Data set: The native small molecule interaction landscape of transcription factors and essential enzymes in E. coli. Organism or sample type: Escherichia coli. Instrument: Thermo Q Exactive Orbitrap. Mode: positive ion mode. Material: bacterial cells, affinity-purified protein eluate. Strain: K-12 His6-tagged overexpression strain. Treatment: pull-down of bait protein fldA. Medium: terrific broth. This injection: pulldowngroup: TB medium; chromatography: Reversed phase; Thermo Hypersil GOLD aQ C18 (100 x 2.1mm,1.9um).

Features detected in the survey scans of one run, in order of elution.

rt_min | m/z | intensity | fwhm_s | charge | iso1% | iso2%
2.24 | 201.069 | 5.6e4 | 64 | - | - | -
2.24 | 152.070 | 3.2e4 | 10 | - | - | -
2.24 | 212.935 | 3.0e4 | 9 | - | - | -
2.27 | 658.773 | 3.4e4 | 14 | - | - | -
2.29 | 196.070 | 5.1e4 | 49 | - | - | -
2.31 | 202.216 | 4.1e4 | 45 | - | - | -
2.31 | 486.863 | 3.9e4 | 15 | - | - | -
2.31 | 134.117 | 3.2e4 | 15 | - | - | -
2.31 | 116.107 | 2.8e4 | 21 | - | - | -
2.33 | 302.034 | 7.2e4 | 85 | - | - | -
2.33 | 396.848 | 6.5e4 | 32 | - | - | -
2.35 | 154.922 | 6.2e4 | 63 | - | - | -
2.37 | 118.020 | 4.0e4 | 10 | - | - | -
2.39 | 200.980 | 6.1e4 | 32 | - | - | -
2.42 | 282.021 | 5.1e4 | 10 | - | - | -
2.44 | 575.915 | 3.5e4 | 12 | - | - | -
2.46 | 263.069 | 4.4e4 | 19 | - | - | -
2.48 | 220.894 | 6.4e4 | 14 | - | - | -
2.50 | 183.042 | 3.1e4 | 17 | - | - | -
2.52 | 111.091 | 3.6e4 | 13 | - | - | -
2.52 | 134.972 | 3.1e4 | 10 | - | - | -
2.54 | 224.257 | 5.0e4 | 24 | - | - | -
2.54 | 118.259 | 3.4e4 | 26 | - | - | -
2.54 | 319.258 | 3.2e4 | 9 | - | - | -
2.54 | 287.065 | 2.9e4 | 10 | - | - | -
2.56 | 218.045 | 5.0e4 | 49 | - | - | -
2.59 | 493.407 | 6.9e4 | 69 | - | - | -
2.59 | 457.996 | 4.8e4 | 26 | - | - | -
2.59 | 233.043 | 4.6e4 | 42 | - | - | -
2.59 | 156.954 | 3.0e4 | 13 | - | - | -
2.61 | 302.228 | 5.0e4 | 40 | - | - | -
2.63 | 159.149 | 4.2e4 | 69 | - | - | -
2.65 | 709.185 | 5.9e4 | 216 | - | - | -
2.67 | 552.809 | 4.3e4 | 17 | - | - | -
2.71 | 273.035 | 5.5e4 | 30 | - | - | -
2.71 | 443.973 | 5.2e4 | 17 | - | - | -
2.74 | 224.881 | 4.4e4 | 13 | - | - | -
2.74 | 403.980 | 3.5e4 | 14 | - | - | -
2.76 | 117.959 | 5.8e4 | 89 | - | - | -
2.76 | 176.057 | 5.5e4 | 53 | - | - | -
2.78 | 219.085 | 4.7e4 | 30 | - | - | -
2.78 | 531.148 | 3.8e4 | 19 | - | - | -
2.80 | 235.139 | 6.2e4 | 21 | - | - | -
2.80 | 217.084 | 3.8e4 | 21 | - | - | -
2.80 | 139.987 | 3.4e4 | 21 | - | - | -
2.82 | 293.243 | 5.4e4 | 13 | - | - | -
2.82 | 117.986 | 3.6e4 | 31 | - | - | -
2.82 | 152.070 | 3.2e4 | 28 | - | - | -
2.82 | 193.050 | 3.0e4 | 14 | - | - | -
2.84 | 314.901 | 4.2e4 | 12 | - | - | -
2.87 | 158.985 | 5.0e4 | 44 | - | - | -
2.87 | 1391.374 | 4.4e4 | 13 | - | - | -
2.87 | 457.996 | 3.0e4 | 13 | - | - | -
2.91 | 118.095 | 4.5e4 | 10 | - | - | -
2.93 | 258.023 | 5.4e4 | 22 | - | - | -
2.93 | 303.103 | 5.2e4 | 8 | - | - | -
2.93 | 146.153 | 4.2e4 | 10 | - | - | -
2.93 | 118.259 | 4.0e4 | 15 | - | - | -
2.95 | 615.908 | 2.9e4 | 9 | - | - | -
2.97 | 329.246 | 5.4e4 | 23 | - | - | -
2.99 | 295.168 | 6.8e4 | 17 | - | - | -
2.99 | 279.263 | 3.0e4 | 10 | - | - | -
3.01 | 134.117 | 5.9e4 | 49 | - | - | -
3.04 | 575.111 | 6.0e4 | 33 | - | - | -
3.04 | 180.101 | 5.5e4 | 26 | - | - | -
3.04 | 241.230 | 4.3e4 | 19 | - | - | -
3.06 | 202.216 | 4.5e4 | 49 | - | - | -
3.06 | 234.076 | 3.3e4 | 14 | - | - | -
3.08 | 415.131 | 4.2e4 | 31 | - | - | -
3.08 | 240.221 | 3.8e4 | 10 | - | - | -
3.12 | 217.084 | 4.5e4 | 18 | - | - | -
3.14 | 603.952 | 4.6e4 | 6 | - | - | -
3.14 | 350.158 | 4.6e4 | 19 | - | - | -
3.14 | 375.139 | 3.6e4 | 27 | - | - | -
3.19 | 158.985 | 4.0e4 | 5 | - | - | -
3.19 | 152.070 | 3.4e4 | 12 | - | - | -
3.21 | 317.218 | 5.4e4 | 26 | - | - | -
3.21 | 338.009 | 5.3e4 | 17 | - | - | -
3.23 | 118.020 | 3.9e4 | 22 | - | - | -
3.23 | 146.153 | 3.0e4 | 15 | - | - | -
3.25 | 238.245 | 6.2e4 | 26 | - | - | -
3.25 | 184.919 | 3.5e4 | 10 | - | - | -
3.29 | 204.250 | 6.8e4 | 36 | - | - | -
3.29 | 377.178 | 5.1e4 | 18 | - | - | -
3.31 | 200.980 | 5.1e4 | 6 | - | - | -
3.36 | 877.819 | 4.6e4 | 8 | - | - | -
3.36 | 224.257 | 3.6e4 | 10 | - | - | -
3.36 | 125.113 | 3.2e4 | 19 | - | - | -
3.38 | 132.138 | 5.6e4 | 71 | - | - | -
3.38 | 367.148 | 4.8e4 | 17 | - | - | -
3.40 | 137.115 | 6.6e4 | 79 | - | - | -
3.40 | 402.295 | 4.2e4 | 8 | - | - | -
3.40 | 317.210 | 3.7e4 | 13 | - | - | -
3.40 | 350.158 | 2.9e4 | 15 | - | - | -
3.44 | 293.243 | 7.1e4 | 31 | - | - | -
3.46 | 302.228 | 4.4e4 | 10 | - | - | -
3.51 | 292.180 | 4.2e4 | 27 | - | - | -
3.53 | 155.117 | 4.7e4 | 8 | - | - | -
3.55 | 319.189 | 4.7e4 | 5 | - | - | -
3.55 | 381.190 | 4.5e4 | 14 | - | - | -
3.55 | 603.952 | 3.9e4 | 22 | - | - | -
3.57 | 575.111 | 5.8e4 | 45 | - | - | -
3.57 | 1391.374 | 5.3e4 | 26 | - | - | -
3.57 | 370.042 | 5.1e4 | 24 | - | - | -
3.59 | 158.986 | 5.2e4 | 32 | - | - | -
3.59 | 180.101 | 4.9e4 | 14 | - | - | -
3.61 | 520.291 | 5.3e4 | 5 | - | - | -
3.63 | 132.138 | 5.6e4 | 26 | - | - | -
3.63 | 202.216 | 3.6e4 | 29 | - | - | -
3.66 | 181.131 | 3.1e4 | 10 | - | - | -
3.68 | 194.117 | 3.5e4 | 13 | - | - | -
3.70 | 329.245 | 7.1e4 | 40 | - | - | -
3.70 | 226.904 | 4.7e4 | 10 | - | - | -
3.72 | 118.259 | 3.8e4 | 46 | - | - | -
3.72 | 459.110 | 3.7e4 | 19 | - | - | -
3.74 | 309.168 | 6.1e4 | 92 | - | - | -
3.76 | 240.221 | 4.4e4 | 40 | - | - | -
3.76 | 404.179 | 4.1e4 | 6 | - | - | -
3.76 | 877.817 | 4.1e4 | 19 | - | - | -
3.78 | 509.139 | 6.0e4 | 59 | - | - | -
3.78 | 159.149 | 4.7e4 | 32 | - | - | -
3.85 | 292.180 | 5.8e4 | 27 | - | - | -
3.85 | 375.267 | 5.0e4 | 6 | - | - | -
3.87 | 181.100 | 4.6e4 | 29 | - | - | -
3.87 | 536.234 | 4.2e4 | 15 | - | - | -
3.89 | 118.020 | 3.9e4 | 13 | - | - | -
3.91 | 279.264 | 5.9e4 | 17 | - | - | -
3.91 | 553.129 | 4.9e4 | 26 | - | - | -
3.91 | 134.117 | 3.1e4 | 9 | - | - | -
3.93 | 158.986 | 5.3e4 | 40 | - | - | -
3.93 | 184.888 | 3.9e4 | 12 | - | - | -
3.93 | 139.987 | 3.6e4 | 12 | - | - | -
3.95 | 381.190 | 5.2e4 | 14 | - | - | -
3.97 | 152.070 | 3.7e4 | 12 | - | - | -
4.02 | 204.251 | 6.9e4 | 28 | - | - | -
4.06 | 329.246 | 4.3e4 | 19 | - | - | -
4.08 | 126.127 | 7.2e4 | 26 | - | - | -
4.08 | 226.904 | 5.0e4 | 12 | - | - | -
4.08 | 164.143 | 3.7e4 | 23 | - | - | -
4.12 | 399.160 | 5.4e4 | 26 | - | - | -
4.12 | 192.052 | 5.0e4 | 28 | - | - | -
4.12 | 118.259 | 4.2e4 | 20 | - | - | -
4.17 | 118.020 | 4.3e4 | 19 | - | - | -
4.19 | 520.291 | 5.0e4 | 12 | - | - | -
4.21 | 202.216 | 3.6e4 | 6 | - | - | -
4.27 | 324.170 | 5.3e4 | 10 | - | - | -
4.27 | 279.264 | 3.9e4 | 9 | - | - | -
4.32 | 509.140 | 6.3e4 | 51 | - | - | -
4.32 | 367.148 | 5.2e4 | 10 | - | - | -
4.36 | 404.179 | 6.1e4 | 63 | - | - | -
4.36 | 186.911 | 4.8e4 | 22 | - | - | -
4.36 | 295.237 | 4.7e4 | 6 | - | - | -
4.36 | 459.111 | 3.9e4 | 19 | - | - | -
4.40 | 121.130 | 3.7e4 | 15 | - | - | -
4.42 | 204.251 | 6.0e4 | 15 | - | - | -
4.42 | 575.111 | 4.8e4 | 18 | - | - | -
4.44 | 137.115 | 5.8e4 | 23 | - | - | -
4.47 | 317.210 | 6.1e4 | 10 | - | - | -
4.47 | 241.230 | 5.4e4 | 56 | - | - | -
4.47 | 152.070 | 4.9e4 | 28 | - | - | -
4.49 | 118.150 | 5.3e4 | 15 | - | - | -
4.51 | 553.129 | 6.5e4 | 27 | - | - | -
4.53 | 317.219 | 6.1e4 | 8 | - | - | -
4.53 | 531.148 | 5.9e4 | 67 | - | - | -
4.53 | 497.989 | 4.9e4 | 18 | - | - | -
4.55 | 181.100 | 5.4e4 | 14 | - | - | -
4.55 | 224.257 | 3.3e4 | 13 | - | - | -
4.59 | 194.117 | 2.6e4 | 12 | - | - | -
4.61 | 126.127 | 6.5e4 | 8 | - | - | -
4.61 | 118.259 | 4.6e4 | 22 | - | - | -
4.64 | 293.243 | 6.7e4 | 72 | - | - | -
4.66 | 399.160 | 6.0e4 | 18 | - | - | -
4.68 | 279.264 | 5.9e4 | 36 | - | - | -
4.68 | 324.169 | 5.0e4 | 17 | - | - | -
4.72 | 164.929 | 5.3e4 | 32 | - | - | -
4.72 | 317.218 | 5.0e4 | 10 | - | - | -
4.83 | 118.020 | 4.2e4 | 20 | - | - | -
4.85 | 152.070 | 4.3e4 | 15 | - | - | -
4.87 | 309.168 | 4.7e4 | 15 | - | - | -
4.89 | 132.138 | 4.4e4 | 9 | - | - | -
4.91 | 468.331 | 5.7e4 | 31 | - | - | -
4.91 | 118.095 | 5.6e4 | 8 | - | - | -
4.91 | 459.111 | 5.6e4 | 31 | - | - | -
4.91 | 493.407 | 3.6e4 | 10 | - | - | -
4.91 | 192.052 | 3.2e4 | 9 | - | - | -
4.93 | 121.130 | 3.7e4 | 11 | - | - | -
4.98 | 202.216 | 4.2e4 | 9 | - | - | -
5.02 | 321.168 | 4.7e4 | 11 | - | - | -
5.06 | 399.160 | 4.6e4 | 10 | - | - | -
5.08 | 137.115 | 4.6e4 | 11 | - | - | -
5.08 | 492.254 | 4.3e4 | 14 | - | - | -
5.13 | 241.230 | 4.4e4 | 9 | - | - | -
5.15 | 126.127 | 5.3e4 | 27 | - | - | -
5.17 | 342.197 | 4.8e4 | 20 | - | - | -
5.19 | 514.252 | 4.1e4 | 8 | - | - | -
5.25 | 132.138 | 6.9e4 | 18 | - | - | -
5.25 | 381.190 | 5.4e4 | 14 | - | - | -
5.27 | 118.020 | 5.0e4 | 32 | - | - | -
5.32 | 355.196 | 6.9e4 | 18 | - | - | -
5.32 | 324.169 | 5.5e4 | 14 | - | - | -
5.34 | 877.819 | 5.4e4 | 15 | - | - | -
5.40 | 419.118 | 5.4e4 | 13 | - | - | -
5.40 | 152.070 | 4.5e4 | 14 | - | - | -
5.44 | 323.181 | 5.0e4 | 14 | - | - | -
5.53 | 267.246 | 6.8e4 | 6 | - | - | -
5.55 | 403.109 | 5.5e4 | 9 | - | - | -
5.57 | 194.117 | 3.3e4 | 10 | - | - | -
5.61 | 514.252 | 5.5e4 | 8 | - | - | -
5.68 | 459.111 | 6.2e4 | 29 | - | - | -
5.70 | 152.070 | 5.5e4 | 17 | - | - | -
5.70 | 202.216 | 4.2e4 | 9 | - | - | -
5.76 | 180.101 | 5.0e4 | 115 | - | - | -
5.78 | 197.164 | 6.2e4 | 11 | - | - | -
5.78 | 156.990 | 6.0e4 | 28 | - | - | -
5.78 | 208.938 | 5.7e4 | 23 | - | - | -
5.80 | 314.279 | 7.0e4 | 5 | - | - | -
5.80 | 181.131 | 5.3e4 | 32 | - | - | -
5.82 | 709.184 | 5.6e4 | 23 | - | - | -
5.82 | 157.988 | 5.4e4 | 20 | - | - | -
5.85 | 234.917 | 5.9e4 | 8 | - | - | -
5.85 | 218.189 | 5.6e4 | 15 | - | - | -
5.89 | 377.178 | 7.0e4 | 29 | - | - | -
5.89 | 292.180 | 4.7e4 | 10 | - | - | -
6.02 | 156.078 | 4.8e4 | 8 | - | - | -
6.12 | 255.219 | 5.7e4 | 8 | - | - | -
6.25 | 118.259 | 7.2e4 | 93 | - | - | -
6.25 | 317.218 | 5.9e4 | 16 | - | - | -
6.37 | 709.183 | 6.0e4 | 10 | - | - | -
6.42 | 379.127 | 6.3e4 | 11 | - | - | -
6.46 | 453.228 | 6.5e4 | 16 | - | - | -
6.48 | 400.110 | 5.3e4 | 16 | - | - | -
6.52 | 292.180 | 7.2e4 | 19 | - | - | -
6.64 | 405.111 | 6.9e4 | 8 | - | - | -
6.89 | 164.143 | 6.8e4 | 11 | - | - | -
